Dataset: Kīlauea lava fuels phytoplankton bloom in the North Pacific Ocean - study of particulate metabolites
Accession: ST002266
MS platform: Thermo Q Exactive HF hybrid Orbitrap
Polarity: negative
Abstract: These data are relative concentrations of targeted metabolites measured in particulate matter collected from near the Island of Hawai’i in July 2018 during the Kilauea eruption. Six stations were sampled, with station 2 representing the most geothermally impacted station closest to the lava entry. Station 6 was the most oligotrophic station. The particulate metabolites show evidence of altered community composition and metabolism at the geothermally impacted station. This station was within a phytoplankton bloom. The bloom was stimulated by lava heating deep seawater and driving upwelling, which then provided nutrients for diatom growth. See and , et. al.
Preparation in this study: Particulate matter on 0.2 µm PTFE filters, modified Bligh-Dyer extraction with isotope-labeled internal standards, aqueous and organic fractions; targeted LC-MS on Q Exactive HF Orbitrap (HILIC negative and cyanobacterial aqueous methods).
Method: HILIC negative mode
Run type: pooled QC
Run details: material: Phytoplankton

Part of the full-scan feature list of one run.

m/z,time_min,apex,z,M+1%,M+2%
237.1247,19.83,9.6e4,-,-,-
134.0351,19.85,1.3e5,-,-,-
60.9786,19.88,1.0e5,-,-,-
87.0076,19.91,7.1e4,-,-,-
136.9785,19.91,6.3e4,-,-,-
348.8813,19.92,6.7e4,-,-,-
560.8766,19.94,1.4e5,-,-,-
227.7046,19.94,1.4e5,-,-,-
193.9729,19.94,8.2e4,-,-,-
61.0090,19.95,1.3e5,-,-,-
250.9630,19.99,7.4e4,-,-,-
214.0801,20.00,2.3e5,-,-,-
61.0095,20.00,1.5e5,-,-,-
172.9761,20.00,5.9e4,-,-,-
256.2365,20.02,5.8e4,-,-,-
230.9548,20.02,4.9e4,-,-,-
92.0243,20.03,2.4e5,-,-,-
120.0557,20.03,1.7e5,-,-,-
270.0661,20.05,9.7e4,-,-,-
99.9246,20.05,9.5e4,-,-,-
61.0169,20.06,1.7e5,-,-,-
312.8971,20.06,7.5e4,-,-,-
60.9740,20.09,1.3e5,-,-,-
212.8725,20.09,5.4e4,-,-,-
176.9562,20.11,1.9e5,-,-,-
227.7070,20.11,1.2e5,-,-,-
101.0233,20.11,1.1e5,-,-,-
283.6296,20.11,7.0e4,-,-,-
138.9135,20.11,6.4e4,-,-,-
121.0509,20.12,1.4e5,-,-,-
214.0816,20.14,1.9e5,-,-,-
63.9996,20.15,9.9e4,-,-,-
95.9790,20.15,9.1e4,-,-,-
138.0187,20.15,5.3e4,-,-,-
228.9271,20.17,6.8e4,-,-,-
107.9331,20.19,1.2e5,-,-,-
61.0050,20.19,1.0e5,-,-,-
328.9058,20.19,8.9e4,-,-,-
363.8714,20.20,8.4e4,-,-,-
171.1385,20.20,7.5e4,-,-,-
